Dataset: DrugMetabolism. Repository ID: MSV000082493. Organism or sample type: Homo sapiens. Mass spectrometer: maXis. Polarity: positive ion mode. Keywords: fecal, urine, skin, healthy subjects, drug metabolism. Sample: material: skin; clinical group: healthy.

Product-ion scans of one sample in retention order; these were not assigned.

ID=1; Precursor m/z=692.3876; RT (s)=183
m/z,rel_int %
692.387,100.0
690.410,14.8
689.914,12.0
681.904,3.4
681.401,6.6
254.146,3.1
221.139,4.0
188.104,4.3
177.111,3.8
133.084,10.2
$$$$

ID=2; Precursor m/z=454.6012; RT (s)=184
m/z,rel_int %
452.912,49.6
452.273,75.4
452.232,71.1
221.141,31.5
188.102,58.1
177.109,34.2
166.088,55.8
133.082,100.0
124.074,34.6
89.057,78.8
$$$$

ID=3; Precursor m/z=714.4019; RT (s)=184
m/z,rel_int %
714.402,100.0
712.424,8.3
711.918,22.0
711.382,2.7
703.417,3.7
276.158,3.1
221.139,3.0
177.110,4.4
133.081,8.1
89.055,2.7
$$$$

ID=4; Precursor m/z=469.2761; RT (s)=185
m/z,rel_int %
467.259,100.0
188.102,38.4
177.111,72.5
166.088,24.0
146.092,26.0
144.075,31.4
133.083,84.6
124.079,20.4
102.065,27.2
89.056,60.6
$$$$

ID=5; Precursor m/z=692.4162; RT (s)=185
m/z,rel_int %
689.918,36.3
265.176,23.3
243.156,36.9
199.126,55.8
177.109,60.3
155.099,39.1
133.083,100.0
124.076,33.1
102.063,41.3
89.057,55.2
$$$$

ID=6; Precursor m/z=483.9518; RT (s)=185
m/z,rel_int %
482.256,42.8
481.927,45.5
221.143,29.5
199.120,24.2
177.111,47.8
166.089,47.5
155.098,26.2
144.076,58.6
133.084,100.0
89.055,70.1
$$$$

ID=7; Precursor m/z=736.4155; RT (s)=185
m/z,rel_int %
736.415,100.0
734.436,5.4
733.933,16.4
309.195,4.3
221.139,7.4
199.123,6.3
177.111,15.9
155.101,4.2
133.083,20.3
89.056,6.1
$$$$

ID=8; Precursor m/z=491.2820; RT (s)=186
m/z,rel_int %
221.136,24.4
199.128,19.4
177.111,55.1
155.098,44.9
146.092,24.5
133.083,100.0
124.078,39.0
102.064,39.0
89.056,95.4
80.050,30.1
$$$$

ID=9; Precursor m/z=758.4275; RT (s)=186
m/z,rel_int %
758.426,100.0
756.443,8.7
755.949,19.1
755.416,8.1
265.166,5.9
221.140,10.7
199.126,5.6
177.113,10.0
155.096,6.9
133.083,18.5
$$$$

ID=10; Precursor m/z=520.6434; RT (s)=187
m/z,rel_int %
221.136,22.3
199.125,16.9
177.111,72.5
155.097,45.2
146.092,18.1
133.083,100.0
124.078,32.8
102.064,28.4
89.055,62.4
80.050,20.1
$$$$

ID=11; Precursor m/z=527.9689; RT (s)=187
m/z,rel_int %
526.284,34.9
525.950,37.0
221.139,27.0
199.126,25.9
188.102,52.9
177.110,67.2
166.087,36.6
144.074,40.8
133.083,100.0
89.055,71.0
$$$$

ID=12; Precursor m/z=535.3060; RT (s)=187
m/z,rel_int %
210.116,18.9
188.102,38.0
177.111,52.5
166.089,37.8
155.097,28.6
144.074,32.5
133.084,100.0
124.078,22.7
102.064,22.1
89.055,72.9
$$$$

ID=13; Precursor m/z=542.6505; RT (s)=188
m/z,rel_int %
540.960,38.4
540.628,40.8
188.102,53.0
177.112,75.5
166.089,46.3
144.076,38.2
133.084,100.0
124.078,37.2
102.064,32.6
89.055,75.0
$$$$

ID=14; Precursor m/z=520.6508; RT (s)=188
m/z,rel_int %
221.139,12.1
199.126,17.7
177.111,52.1
155.098,32.9
146.093,16.0
133.083,100.0
124.078,33.4
102.063,15.6
89.055,52.4
80.049,21.3
$$$$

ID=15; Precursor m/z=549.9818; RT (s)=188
m/z,rel_int %
337.107,24.3
232.129,21.8
221.138,27.7
188.102,28.2
177.111,65.5
166.088,30.1
155.098,27.6
144.076,22.9
133.083,100.0
89.056,74.7
$$$$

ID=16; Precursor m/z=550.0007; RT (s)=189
m/z,rel_int %
337.105,14.3
221.139,29.8
199.125,28.4
177.111,74.4
155.098,40.4
146.092,21.5
133.083,100.0
124.078,29.8
102.064,20.0
89.055,66.4
$$$$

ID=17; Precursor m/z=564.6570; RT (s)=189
m/z,rel_int %
221.138,36.9
199.125,28.5
177.111,72.9
166.088,21.0
155.097,31.5
146.091,22.5
133.084,100.0
124.078,37.1
102.064,24.7
89.055,76.3
$$$$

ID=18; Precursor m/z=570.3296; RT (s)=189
m/z,rel_int %
221.137,30.2
188.102,48.6
177.111,70.4
166.089,41.3
155.097,27.8
146.091,25.4
144.074,43.9
133.083,100.0
124.078,28.8
89.056,65.8
$$$$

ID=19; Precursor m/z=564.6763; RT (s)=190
m/z,rel_int %
221.138,39.6
199.125,33.3
177.111,74.7
155.098,33.2
146.092,20.7
133.084,100.0
124.078,26.6
102.065,19.3
89.055,56.6
80.050,13.4
$$$$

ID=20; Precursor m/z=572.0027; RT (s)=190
m/z,rel_int %
570.316,37.2
569.978,33.0
232.129,32.1
221.139,43.2
188.102,54.0
177.111,74.2
166.089,50.7
144.075,41.2
133.083,100.0
89.056,75.8
$$$$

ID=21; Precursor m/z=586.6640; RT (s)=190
m/z,rel_int %
586.659,100.0
584.654,21.3
221.138,20.5
188.102,32.9
177.111,48.2
166.089,27.6
144.076,26.8
133.084,66.7
124.078,19.7
89.055,40.4
$$$$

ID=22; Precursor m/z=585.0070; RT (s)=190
m/z,rel_int %
232.129,25.7
221.138,29.6
210.115,32.1
188.102,31.2
177.111,58.3
166.088,38.5
155.097,28.0
144.075,35.9
133.083,100.0
89.056,66.8
$$$$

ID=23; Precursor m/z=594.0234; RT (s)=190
m/z,rel_int %
243.152,14.1
221.138,32.4
199.125,34.8
177.111,81.1
155.098,44.7
146.092,19.1
133.083,100.0
124.079,25.1
102.064,19.6
89.056,63.0
$$$$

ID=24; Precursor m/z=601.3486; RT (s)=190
m/z,rel_int %
599.666,37.9
599.327,39.2
232.129,28.4
221.138,29.1
188.103,35.1
177.111,75.5
166.088,47.6
144.074,36.6
133.084,100.0
89.055,76.9
$$$$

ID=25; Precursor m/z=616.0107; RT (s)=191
m/z,rel_int %
616.010,100.0
614.340,19.8
614.004,24.8
210.116,13.0
188.102,13.3
177.111,22.6
166.088,15.6
144.074,12.3
133.083,35.2
89.056,23.2
$$$$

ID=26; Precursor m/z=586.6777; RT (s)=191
m/z,rel_int %
584.985,29.0
232.127,29.5
210.115,31.1
188.103,52.9
177.110,55.6
166.090,27.3
144.073,35.0
133.084,100.0
124.079,44.6
89.056,66.5
$$$$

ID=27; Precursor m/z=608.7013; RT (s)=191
m/z,rel_int %
243.152,21.0
221.138,45.1
199.124,37.0
177.111,81.8
166.088,14.9
155.097,43.7
133.083,100.0
124.078,30.5
102.064,26.8
89.055,62.4
$$$$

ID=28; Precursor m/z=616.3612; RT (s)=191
m/z,rel_int %
614.342,38.6
614.004,45.9
221.139,42.1
210.116,45.9
188.102,41.0
177.111,99.4
166.089,85.8
144.073,42.7
133.084,100.0
89.055,82.2
$$$$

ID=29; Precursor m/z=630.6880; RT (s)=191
m/z,rel_int %
630.684,100.0
629.021,20.4
628.679,20.6
221.137,22.2
210.117,25.6
188.102,23.2
177.111,35.7
166.089,26.1
133.083,57.2
89.055,47.9
$$$$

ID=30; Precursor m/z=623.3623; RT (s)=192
m/z,rel_int %
540.005,31.8
221.138,38.4
199.125,32.3
188.104,16.8
177.111,58.7
155.098,30.5
133.083,100.0
124.079,32.0
102.064,18.4
89.056,57.0
$$$$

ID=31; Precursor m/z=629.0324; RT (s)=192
m/z,rel_int %
232.132,27.1
221.139,33.2
210.117,38.7
188.101,47.2
177.111,68.3
166.089,47.5
155.098,31.0
144.076,31.5
133.083,100.0
89.055,47.2
$$$$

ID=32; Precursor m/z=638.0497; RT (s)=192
m/z,rel_int %
265.164,17.7
243.152,23.1
221.138,40.2
199.125,38.2
177.112,77.9
155.098,34.8
133.083,100.0
124.078,24.5
102.064,19.1
89.056,65.3
$$$$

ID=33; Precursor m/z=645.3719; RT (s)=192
m/z,rel_int %
643.701,27.3
643.356,29.8
221.138,33.5
210.115,32.5
188.102,35.5
177.111,55.3
166.088,29.3
144.074,29.5
133.083,100.0
89.056,55.3
$$$$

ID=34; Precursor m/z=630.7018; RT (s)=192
m/z,rel_int %
629.027,42.7
628.680,61.3
221.139,51.0
210.117,26.4
188.104,34.0
177.111,50.7
166.087,35.7
144.076,43.6
133.083,100.0
89.055,48.5
$$$$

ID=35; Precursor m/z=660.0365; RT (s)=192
m/z,rel_int %
660.036,100.0
658.367,19.4
658.027,14.9
232.130,11.4
188.103,17.0
177.111,27.6
166.089,19.0
144.075,14.2
133.084,43.3
89.056,28.6
$$$$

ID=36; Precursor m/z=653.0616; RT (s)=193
m/z,rel_int %
337.106,30.4
265.165,20.5
243.151,18.2
221.138,46.4
199.125,31.7
177.111,88.9
155.097,35.5
146.092,19.6
133.083,100.0
89.056,61.4
$$$$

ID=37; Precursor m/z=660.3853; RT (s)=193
m/z,rel_int %
658.709,38.7
658.369,35.4
658.032,45.6
188.103,54.0
177.110,45.6
166.089,47.4
146.093,29.2
144.074,28.8
133.084,90.1
89.056,100.0
$$$$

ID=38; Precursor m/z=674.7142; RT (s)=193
m/z,rel_int %
674.713,100.0
673.052,23.3
672.706,18.3
221.137,19.2
188.102,17.6
177.110,43.6
166.088,25.3
144.075,15.6
133.083,53.1
89.056,35.3
$$$$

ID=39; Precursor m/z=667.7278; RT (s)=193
m/z,rel_int %
265.165,20.0
221.136,43.3
199.125,21.0
188.102,18.5
177.112,82.8
155.097,35.6
146.093,19.9
133.084,100.0
124.078,34.2
89.055,64.7
$$$$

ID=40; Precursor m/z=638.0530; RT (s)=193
m/z,rel_int %
265.164,20.6
243.152,27.4
221.138,36.2
199.123,36.5
177.110,75.2
166.087,17.9
155.097,34.3
133.083,100.0
124.078,18.6
89.055,44.6
$$$$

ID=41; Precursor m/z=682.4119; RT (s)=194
m/z,rel_int %
265.164,19.5
221.139,36.4
199.126,32.5
177.111,65.4
168.106,18.9
155.097,26.8
133.084,100.0
124.078,25.5
89.056,55.4
87.040,19.0
$$$$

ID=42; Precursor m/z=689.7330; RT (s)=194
m/z,rel_int %
689.724,100.0
688.060,15.5
687.726,26.6
687.376,22.7
188.103,16.3
177.110,28.4
144.075,15.9
133.083,45.2
124.078,19.3
89.058,15.5
$$$$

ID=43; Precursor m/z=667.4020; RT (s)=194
m/z,rel_int %
665.346,24.5
221.139,36.0
199.125,33.9
177.111,50.9
166.091,22.4
155.099,26.7
144.076,21.1
133.083,100.0
117.090,15.2
89.055,75.6
$$$$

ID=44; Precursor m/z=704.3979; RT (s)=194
m/z,rel_int %
704.396,100.0
702.737,37.2
702.395,34.7
702.056,28.7
177.109,21.7
166.089,19.9
146.092,16.5
144.075,17.1
133.085,44.1
89.056,17.8
$$$$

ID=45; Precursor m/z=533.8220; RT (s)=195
m/z,rel_int %
221.140,21.3
199.124,17.9
177.111,58.1
155.097,27.8
146.092,30.6
133.084,100.0
124.079,41.2
102.064,38.7
89.056,71.2
80.050,19.9
$$$$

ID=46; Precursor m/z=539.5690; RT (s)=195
m/z,rel_int %
537.329,38.4
221.139,30.5
188.103,44.3
177.112,79.3
166.089,56.0
146.092,28.6
144.074,56.1
133.083,100.0
124.079,56.3
89.056,77.8
$$$$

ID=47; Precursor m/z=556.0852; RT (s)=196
m/z,rel_int %
221.139,25.7
199.124,21.7
177.111,70.1
155.097,38.6
146.091,37.9
133.084,100.0
124.078,39.8
102.064,35.0
89.056,67.3
80.050,25.0
$$$$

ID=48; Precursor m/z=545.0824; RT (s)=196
m/z,rel_int %
337.105,36.5
199.125,17.7
177.111,29.5
155.097,31.5
146.093,18.3
133.083,100.0
124.078,28.3
102.063,35.7
89.056,49.6
80.050,26.9
$$$$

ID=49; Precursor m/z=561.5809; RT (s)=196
m/z,rel_int %
276.158,38.9
232.130,51.1
177.113,59.4
168.105,38.7
166.089,47.7
146.091,57.6
144.074,40.2
133.083,100.0
124.077,44.6
89.056,99.4
$$$$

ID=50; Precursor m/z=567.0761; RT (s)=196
m/z,rel_int %
567.068,40.6
565.364,23.7
221.137,33.9
177.111,73.0
155.097,29.7
133.084,85.4
124.077,36.9
102.063,53.4
89.055,100.0
80.049,27.4
$$$$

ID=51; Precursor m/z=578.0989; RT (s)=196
m/z,rel_int %
365.139,29.6
337.106,29.7
177.111,69.0
155.096,35.1
146.092,53.3
144.074,27.7
133.084,100.0
124.077,50.0
102.065,27.8
89.055,86.3
$$$$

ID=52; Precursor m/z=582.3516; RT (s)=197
m/z,rel_int %
580.353,52.4
579.348,100.0
221.138,36.3
188.105,31.0
177.110,55.0
155.099,33.9
144.076,27.1
133.082,67.8
124.079,42.3
89.055,47.2
$$$$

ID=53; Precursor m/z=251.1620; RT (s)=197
m/z,rel_int %
251.162,100.0
242.097,2.8
234.192,2.7
210.059,3.4
207.098,2.6
191.090,2.5
187.072,2.7
184.071,2.9
174.061,2.5
137.111,3.0
$$$$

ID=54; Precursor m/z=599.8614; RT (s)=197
m/z,rel_int %
597.361,99.3
597.292,32.1
596.349,26.5
221.139,41.6
188.100,24.0
177.110,75.6
155.096,34.0
133.084,100.0
124.079,28.4
89.055,44.4
$$$$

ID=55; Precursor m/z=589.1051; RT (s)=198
m/z,rel_int %
365.142,27.3
188.113,20.6
177.110,53.5
168.105,18.0
155.097,33.5
146.093,18.6
133.081,36.9
124.080,38.3
102.064,22.5
89.055,100.0
$$$$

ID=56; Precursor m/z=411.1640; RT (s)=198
m/z,rel_int %
411.166,100.0
409.216,22.5
395.177,7.9
352.135,7.3
351.143,20.4
291.122,12.0
257.039,7.8
179.108,7.8
151.071,9.4
125.091,8.9
$$$$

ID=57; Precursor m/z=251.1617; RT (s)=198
m/z,rel_int %
251.162,100.0
242.105,6.1
233.136,6.5
216.067,6.1
182.836,6.1
179.107,6.5
145.098,6.7
142.998,6.9
134.061,6.1
119.086,5.6
$$$$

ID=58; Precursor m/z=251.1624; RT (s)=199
m/z,rel_int %
251.159,100.0
248.136,8.4
245.122,16.0
241.092,8.4
238.098,28.8
235.106,9.0
229.088,7.9
216.060,9.8
198.085,8.7
191.144,9.0
$$$$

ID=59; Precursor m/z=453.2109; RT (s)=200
m/z,rel_int %
453.209,63.3
451.264,100.0
433.264,5.7
393.225,11.1
377.195,7.2
350.202,5.3
336.188,8.3
335.179,19.8
334.148,5.0
209.057,4.9
$$$$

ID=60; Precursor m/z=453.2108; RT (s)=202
m/z,rel_int %
453.211,100.0
451.267,48.2
450.297,3.6
433.265,4.8
433.224,4.0
393.221,3.3
335.187,8.5
309.170,3.5
261.107,2.9
209.147,3.0
$$$$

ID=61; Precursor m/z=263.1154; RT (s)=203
m/z,rel_int %
263.116,22.5
261.109,100.0
$$$$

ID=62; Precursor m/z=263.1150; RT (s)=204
m/z,rel_int %
263.115,28.6
261.110,100.0
105.031,3.5
$$$$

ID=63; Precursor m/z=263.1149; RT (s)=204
m/z,rel_int %
263.115,27.6
261.110,100.0
$$$$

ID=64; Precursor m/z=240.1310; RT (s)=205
m/z,rel_int %
164.078,9.1
163.074,100.0
117.088,10.2
105.030,22.9
$$$$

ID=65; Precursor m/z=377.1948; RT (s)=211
m/z,rel_int %
377.193,100.0
375.208,8.1
375.175,12.6
359.238,4.4
333.228,5.4
261.105,4.6
257.103,4.6
205.084,5.2
155.099,4.7
110.975,4.4
$$$$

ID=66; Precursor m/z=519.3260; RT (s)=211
m/z,rel_int %
517.282,100.0
403.212,39.8
319.181,39.8
315.195,33.0
307.150,34.8
261.102,49.1
153.091,39.8
139.111,50.0
133.086,34.8
123.046,44.9
$$$$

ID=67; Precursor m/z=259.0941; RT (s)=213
m/z,rel_int %
259.094,100.0
$$$$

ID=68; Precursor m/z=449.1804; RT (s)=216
m/z,rel_int %
449.179,100.0
447.275,10.1
447.236,15.0
429.251,17.6
411.241,6.5
259.154,6.0
241.141,8.9
227.127,6.8
139.107,4.9
133.063,9.1
$$$$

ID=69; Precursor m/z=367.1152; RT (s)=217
m/z,rel_int %
367.119,15.2
365.230,13.9
365.185,20.8
365.136,100.0
347.157,8.8
343.828,5.8
181.123,10.0
177.115,5.8
165.130,6.7
129.063,5.8
$$$$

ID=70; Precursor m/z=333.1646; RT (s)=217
m/z,rel_int %
333.167,79.1
331.155,17.3
279.230,35.1
263.133,18.3
262.222,17.3
237.234,15.7
221.084,22.0
207.071,16.7
149.056,100.0
125.065,16.2
$$$$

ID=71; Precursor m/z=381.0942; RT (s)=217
m/z,rel_int %
381.095,100.0
379.215,21.6
379.182,17.1
361.241,5.6
291.120,5.6
239.092,5.3
237.150,5.3
233.074,6.5
205.053,5.8
123.076,9.2
$$$$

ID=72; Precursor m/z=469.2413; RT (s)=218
m/z,rel_int %
469.245,100.0
467.260,41.8
467.204,11.4
466.254,8.2
453.251,9.6
451.245,8.4
273.070,11.6
261.113,54.9
227.127,12.9
123.039,8.4
$$$$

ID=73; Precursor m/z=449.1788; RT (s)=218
m/z,rel_int %
449.178,100.0
447.239,4.9
430.265,1.5
411.372,1.5
411.238,2.5
333.092,3.3
249.147,1.5
245.145,2.0
227.128,1.7
139.114,1.7
$$$$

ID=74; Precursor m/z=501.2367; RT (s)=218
m/z,rel_int %
501.243,8.6
499.284,11.8
498.246,10.1
293.179,8.2
262.111,8.2
261.109,100.0
245.136,9.1
233.077,13.7
226.066,8.4
201.122,10.3
$$$$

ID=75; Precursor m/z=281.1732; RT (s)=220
m/z,rel_int %
281.173,100.0
277.042,9.1
265.072,8.4
263.201,8.1
261.137,9.7
255.106,9.7
215.023,8.1
180.074,11.2
118.999,7.5
99.076,7.2
$$$$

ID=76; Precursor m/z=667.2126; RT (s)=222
m/z,rel_int %
665.451,17.0
665.379,23.1
664.404,9.8
664.346,9.7
355.103,9.7
354.103,20.6
353.226,7.3
353.098,100.0
338.110,13.9
337.107,30.1
$$$$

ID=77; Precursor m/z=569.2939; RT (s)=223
m/z,rel_int %
569.295,100.0
567.352,9.8
567.279,12.0
566.383,11.2
566.329,4.4
293.184,4.2
267.157,4.6
251.126,4.1
209.151,6.6
143.103,6.9
$$$$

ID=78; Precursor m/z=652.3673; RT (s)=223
m/z,rel_int %
652.363,100.0
650.354,13.6
649.356,23.8
649.321,12.6
365.148,9.7
338.117,17.1
337.105,97.5
227.128,7.9
171.135,33.9
171.100,8.1
$$$$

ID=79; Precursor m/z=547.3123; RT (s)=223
m/z,rel_int %
547.318,41.8
545.292,33.5
530.307,36.0
529.306,53.4
511.287,30.2
401.221,32.0
369.228,50.6
359.213,55.5
337.107,100.0
245.136,38.7
$$$$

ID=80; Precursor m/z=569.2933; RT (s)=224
m/z,rel_int %
569.294,100.0
567.314,22.5
566.374,20.6
370.186,4.6
363.191,6.3
353.102,4.7
251.129,11.1
211.123,4.7
199.093,4.9
171.137,4.9
$$$$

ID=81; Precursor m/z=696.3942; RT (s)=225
m/z,rel_int %
696.392,100.0
694.393,27.1
693.888,14.6
693.458,11.7
693.382,27.6
693.320,9.0
381.088,9.8
365.138,31.3
353.102,24.7
171.137,57.1
$$$$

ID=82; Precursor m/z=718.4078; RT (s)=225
m/z,rel_int %
718.399,100.0
716.403,18.6
715.899,30.2
715.393,11.9
707.917,9.4
707.412,7.0
437.233,11.0
291.135,7.4
172.141,10.4
171.134,39.8
$$$$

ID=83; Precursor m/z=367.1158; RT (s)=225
m/z,rel_int %
367.114,41.4
365.228,22.5
365.191,15.9
365.137,100.0
357.162,7.5
349.210,6.1
341.107,6.9
299.116,5.8
281.135,8.6
195.091,5.3
$$$$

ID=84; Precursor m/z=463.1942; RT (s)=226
m/z,rel_int %
463.195,100.0
461.257,9.0
461.229,8.3
461.161,5.8
348.113,3.7
347.111,5.7
345.162,3.8
345.087,3.2
189.126,3.3
146.093,3.0
$$$$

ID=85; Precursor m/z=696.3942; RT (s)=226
m/z,rel_int %
696.388,100.0
694.391,18.4
693.390,35.1
693.353,22.3
507.258,9.2
409.162,11.2
369.166,9.9
365.137,8.9
177.114,16.0
171.136,42.9
$$$$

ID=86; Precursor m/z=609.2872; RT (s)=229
m/z,rel_int %
609.289,100.0
607.320,14.6
607.256,6.1
606.309,9.1
550.234,7.4
549.228,16.5
423.198,5.5
365.139,16.5
347.180,5.4
337.106,6.7
$$$$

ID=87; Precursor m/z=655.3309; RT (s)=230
m/z,rel_int %
655.324,100.0
653.343,46.8
652.367,14.8
609.319,12.3
447.232,15.3
446.651,14.1
403.167,12.5
351.202,13.3
338.109,24.3
337.105,77.5
$$$$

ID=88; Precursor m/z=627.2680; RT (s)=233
m/z,rel_int %
627.265,100.0
625.362,29.8
625.251,17.1
624.375,14.5
624.315,25.7
624.034,94.0
567.246,15.3
439.162,15.5
389.169,16.8
337.102,14.5
$$$$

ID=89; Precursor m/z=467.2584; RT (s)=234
m/z,rel_int %
467.257,100.0
465.280,20.4
465.243,25.0
464.331,6.4
263.124,7.6
261.106,8.4
177.110,7.6
171.138,30.6
133.084,8.4
89.054,7.5
$$$$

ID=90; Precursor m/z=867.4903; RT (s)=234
m/z,rel_int %
867.495,100.0
865.475,9.1
627.263,6.9
592.340,6.7
586.340,6.7
582.646,8.0
573.260,7.6
555.331,6.5
537.830,7.4
394.683,6.7
$$$$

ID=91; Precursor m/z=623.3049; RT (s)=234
m/z,rel_int %
623.305,100.0
621.422,11.8
621.326,6.6
558.019,10.3
540.006,28.0
477.993,13.0
475.995,8.2
413.977,6.4
351.958,5.2
331.953,5.1
$$$$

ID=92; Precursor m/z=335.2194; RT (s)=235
m/z,rel_int %
335.223,100.0
333.204,40.9
333.176,18.3
319.219,13.0
297.241,9.3
243.202,9.6
240.118,13.3
223.089,19.8
150.066,16.7
139.050,10.2
$$$$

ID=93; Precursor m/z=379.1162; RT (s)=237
m/z,rel_int %
379.115,100.0
377.232,8.7
377.211,7.8
377.164,7.4
373.192,7.4
363.225,10.0
257.077,12.6
247.128,7.4
223.154,7.2
200.108,7.2
$$$$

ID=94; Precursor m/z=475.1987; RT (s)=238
m/z,rel_int %
473.323,20.2
473.253,38.4
473.217,11.9
355.172,11.6
331.190,12.5
193.086,27.8
150.063,27.8
149.058,100.0
149.021,17.6
105.029,14.8
$$$$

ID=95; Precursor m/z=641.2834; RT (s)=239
m/z,rel_int %
641.285,100.0
639.341,14.5
638.362,7.4
454.181,5.0
453.186,17.9
337.097,6.0
279.118,5.3
245.144,7.7
245.072,5.6
227.129,11.3
$$$$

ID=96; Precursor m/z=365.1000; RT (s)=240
m/z,rel_int %
365.100,100.0
363.215,3.4
347.179,1.1
339.021,1.3
255.066,1.2
235.165,1.5
199.003,1.3
185.132,1.1
180.990,2.5
153.104,1.3
$$$$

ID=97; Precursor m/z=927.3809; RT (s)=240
m/z,rel_int %
927.381,100.0
869.361,2.2
868.370,5.8
867.361,20.9
866.997,1.8
808.335,1.9
807.350,4.3
747.317,2.0
425.237,2.2
238.134,2.1
$$$$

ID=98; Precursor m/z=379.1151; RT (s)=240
m/z,rel_int %
379.116,100.0
377.228,32.6
377.195,36.9
365.159,7.4
363.205,9.4
347.165,7.9
223.098,9.2
193.082,8.9
125.093,7.1
83.061,8.6
$$$$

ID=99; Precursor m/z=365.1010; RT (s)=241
m/z,rel_int %
363.220,35.5
363.176,19.8
298.181,19.2
255.063,47.1
253.114,26.7
180.988,100.0
163.153,18.0
162.977,18.6
134.993,28.5
80.016,18.6
$$$$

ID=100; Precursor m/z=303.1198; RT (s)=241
m/z,rel_int %
303.123,100.0
295.195,13.7
243.205,9.5
198.032,10.8
193.070,8.5
188.099,8.5
165.119,9.8
164.104,8.8
106.062,9.5
105.030,10.8
$$$$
